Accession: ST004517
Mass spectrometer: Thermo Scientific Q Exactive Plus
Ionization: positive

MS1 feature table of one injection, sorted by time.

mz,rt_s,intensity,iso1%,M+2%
166.0920,163,9.3e5,-,-
120.0762,163,7.7e5,-,-
166.0805,163,1.3e6,-,-
162.9983,163,5.0e5,-,-
139.9822,165,5.9e5,-,-
88.0758,165,2.1e6,-,-
219.1340,165,1.8e6,10,-
254.1599,171,1.1e6,10,-
191.0914,171,5.1e5,10,-
118.0863,175,2.9e6,-,-
246.1450,176,8.6e5,12,-
203.1392,181,8.7e5,9,-
160.0970,184,9.2e5,6,-
273.1921,189,4.7e5,13,-
233.1497,192,3.4e6,10,1
219.1341,193,8.5e5,9,-
143.1180,193,8.4e5,9,-
113.9638,198,1.3e6,2,-
308.1717,199,6.5e5,16,-
261.1446,203,2.0e6,11,2
212.1493,203,9.5e5,7,-
243.1341,203,6.4e5,10,-
209.1021,210,1.6e6,8,2
254.1598,211,3.3e6,10,1
118.0863,213,2.9e6,-,-
210.1701,213,4.5e5,9,-
113.9638,216,1.2e6,-,-
91.0390,218,6.2e5,-,-
203.1392,219,9.2e5,9,-
113.9639,221,1.1e6,-,-
233.1497,222,1.3e6,10,-
326.1822,222,6.3e5,14,-
205.0973,223,1.1e6,-,-
188.0707,223,6.5e5,-,-
247.1115,227,1.6e6,10,4
208.0606,234,1.3e6,10,-
327.2026,234,4.4e5,16,-
261.1446,235,9.9e5,12,-
327.1664,236,9.5e5,13,-
105.0700,238,1.5e6,8,-
